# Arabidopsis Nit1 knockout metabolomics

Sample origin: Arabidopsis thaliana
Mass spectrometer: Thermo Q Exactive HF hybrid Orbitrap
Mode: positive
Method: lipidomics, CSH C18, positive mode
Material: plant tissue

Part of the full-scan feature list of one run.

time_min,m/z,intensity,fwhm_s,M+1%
0.69,502.317,6.9e5,2,-
0.69,301.285,6.9e5,2,-
0.69,459.249,4.9e5,2,43
0.70,264.105,5.2e5,2,-
0.70,247.079,4.8e5,2,-
0.70,256.227,1.6e6,4,14
0.72,244.206,5.2e5,1,-
0.73,363.262,1.4e6,2,-
0.73,428.385,1.4e6,2,-
0.73,343.227,7.2e5,3,23
0.73,359.183,2.2e6,2,19
0.73,375.157,5.5e5,2,-
0.74,214.252,1.7e6,2,-
0.74,337.201,1.3e6,3,21
0.74,382.259,1.1e6,3,-
0.74,504.317,5.8e5,2,-
0.75,348.326,2.2e6,1,-
0.75,230.248,2.1e6,1,-
0.75,378.291,1.8e6,1,-
0.75,227.201,6.7e5,2,-
0.75,357.147,5.7e5,2,-
0.75,383.260,5.5e5,1,-
0.75,352.285,5.4e5,2,-
0.75,307.227,4.6e5,2,-
0.75,295.227,4.5e5,1,-
0.75,289.216,4.4e5,2,-
0.76,599.410,4.3e6,2,-
0.76,141.001,2.6e6,5,-
0.76,297.243,2.4e6,2,-
0.76,337.235,1.9e6,2,-
0.76,293.211,1.7e6,2,-
0.76,1045.328,1.2e6,2,26
0.76,213.149,9.7e5,1,-
0.76,1045.077,7.9e5,3,133
0.76,181.122,7.7e5,2,13
0.76,288.254,7.4e5,2,-
0.76,1045.829,6.1e5,2,-
0.76,253.216,6.0e5,2,-
0.76,305.211,5.0e5,2,-
0.76,276.199,4.8e5,4,-
0.76,391.263,4.8e5,1,-
0.76,316.285,4.5e5,1,-
0.76,338.269,4.4e5,1,-
0.77,350.255,9.1e5,5,21
0.77,149.024,3.7e6,18,-
0.80,131.129,2.2e6,5,-
0.80,331.217,4.7e5,6,30
0.82,141.001,2.8e6,23,-
0.83,131.129,1.8e6,8,-
0.84,191.180,7.4e5,4,13
0.85,332.280,1.7e6,4,23
0.85,360.311,8.2e5,3,17
0.85,337.235,4.4e5,4,22
0.86,376.306,9.1e5,4,23
0.88,279.102,6.9e5,3,20
0.91,518.325,8.0e5,6,26
0.91,599.410,7.5e5,5,-
0.91,244.228,4.4e5,5,16
0.91,307.227,6.9e5,4,26
0.92,324.254,4.7e5,4,20
0.95,287.201,7.8e5,3,21
0.95,131.129,1.3e6,7,-
0.96,327.232,5.7e5,5,-
0.97,316.227,5.6e5,4,24
0.98,304.300,2.2e6,3,23
0.98,371.163,4.9e5,8,29
0.99,294.207,5.4e5,3,15
1.01,308.256,3.5e6,4,15
1.01,268.264,2.6e6,4,17
1.02,267.186,2.1e6,8,-
1.02,480.354,6.3e5,3,30
1.03,422.374,7.9e5,4,30
1.05,267.173,7.7e5,3,14
1.06,520.340,1.6e6,3,29
1.07,256.300,4.5e5,4,18
1.08,383.258,1.0e6,3,28
1.08,316.285,4.3e5,10,-
1.09,271.227,7.5e5,6,18
1.09,478.293,5.3e5,3,23
1.09,364.270,4.4e5,3,-
1.10,599.410,2.7e6,7,42
1.11,335.126,3.0e6,3,23
1.11,351.100,6.8e5,3,23
1.12,318.301,1.0e6,4,19
1.14,520.340,2.8e6,3,28
1.15,268.194,2.4e6,3,-
1.15,797.446,2.4e6,3,51
1.15,792.490,2.0e6,4,52
1.15,184.100,1.0e6,3,10
1.15,613.411,6.8e5,4,43
1.16,466.293,1.0e6,3,17
1.20,163.133,1.3e6,10,-
1.20,444.309,4.5e5,3,21
1.20,323.197,5.5e5,3,-
1.20,209.081,4.7e5,3,-
1.21,579.293,2.5e6,2,35
1.21,409.274,2.4e6,4,32
1.21,317.115,2.1e6,3,21
1.21,366.264,1.3e6,3,30
1.22,674.440,2.4e6,3,36
1.22,295.227,7.5e5,3,23
1.23,247.227,4.4e6,3,17
1.23,264.254,2.2e6,3,16
1.23,292.285,7.5e5,3,19
1.23,291.253,5.8e5,3,-
1.23,269.209,5.0e5,2,-
1.23,308.280,1.1e6,3,18
1.25,355.285,6.8e5,5,33
1.26,488.275,2.7e6,3,24
1.26,395.277,2.6e6,3,25
1.26,510.257,1.2e6,3,23
1.26,418.353,9.7e5,3,27
1.26,390.322,7.7e5,5,23
1.26,373.295,5.9e5,5,24
1.26,156.113,5.2e5,57,-
1.28,471.380,6.9e5,4,28
1.31,572.395,1.0e6,3,38
1.31,507.272,9.1e5,3,35
1.31,337.201,6.0e5,3,22
1.31,372.347,5.2e5,3,28
1.32,1045.077,4.3e6,4,103
1.33,1045.328,5.0e6,5,64
1.33,1044.827,1.6e6,4,-
1.33,690.435,5.9e5,3,45
1.33,260.238,5.2e5,2,23
1.35,523.267,5.1e5,3,37
1.36,1048.832,9.1e5,5,68
1.36,1048.582,6.9e5,5,136
1.38,141.001,3.4e6,13,-
1.38,496.340,2.8e6,3,29
1.39,672.424,4.5e5,6,-
1.40,409.274,1.2e6,4,33
1.41,395.277,1.1e6,3,25
1.41,454.294,6.3e5,3,27
1.41,390.322,4.7e5,3,29
1.43,291.232,6.3e5,3,24
1.44,293.248,5.2e5,4,24
1.45,149.023,3.5e6,2,-
1.46,332.332,5.1e6,3,24
1.47,615.246,5.2e5,3,51
1.48,349.253,5.5e5,3,-
1.49,367.264,2.4e6,3,28
1.50,247.209,5.0e5,3,19
1.50,300.290,5.0e5,3,15
1.52,228.232,1.7e6,3,17
1.52,403.233,6.8e5,2,27
1.52,375.322,6.4e5,3,29
1.52,825.477,5.8e5,3,55
1.52,820.522,6.6e5,2,46
1.52,619.435,5.7e5,4,30
1.52,425.215,5.3e5,3,19
1.52,261.243,4.7e5,2,-
1.52,448.291,4.4e5,2,25
1.53,315.175,1.0e6,2,24
1.53,305.248,8.7e5,7,-
1.56,485.290,1.9e6,3,31
1.56,530.349,1.0e6,3,38
1.56,507.272,8.4e5,3,35
1.56,501.285,4.7e5,5,-
1.56,510.356,3.2e6,3,29
1.56,676.456,2.7e6,3,44
1.56,523.267,1.1e6,6,33
1.58,546.401,6.3e5,3,40
1.58,590.427,4.7e5,3,41
1.59,583.415,2.8e6,6,49
1.59,370.296,7.8e5,3,22
1.59,458.348,7.3e5,3,29
1.59,502.374,6.5e5,3,34
1.60,242.284,1.5e6,3,17
1.60,375.251,8.3e5,3,26
1.60,414.322,6.7e5,3,26
1.60,344.316,5.6e5,4,22
1.60,141.001,3.2e6,20,-
1.60,293.248,2.0e6,3,21
1.60,299.258,1.5e6,4,21
1.60,214.080,1.1e6,4,-
1.60,321.240,5.5e5,4,25
1.62,284.331,1.6e6,3,21
1.62,330.243,4.3e5,3,-
1.63,702.472,2.3e6,3,40
1.63,375.322,1.8e6,3,18
1.63,172.133,9.8e5,3,11
1.63,352.246,8.2e5,3,16
1.63,671.273,6.0e5,3,55
1.63,188.128,5.1e5,3,-
1.63,634.408,4.6e5,3,40
1.66,422.312,5.2e5,9,-
1.66,314.269,4.3e5,2,24
1.67,393.279,3.6e6,3,30
1.67,375.268,1.9e6,3,32
1.67,532.400,1.6e6,3,34
1.67,560.432,1.3e6,2,34
1.67,497.363,1.1e6,3,34
1.67,427.267,8.0e5,7,21
1.67,256.300,7.6e5,3,19
1.67,391.225,6.7e5,3,26
1.68,370.295,1.9e6,3,25
1.68,353.269,1.1e6,3,24
1.68,402.358,5.6e5,3,27
1.69,163.133,1.4e6,25,-
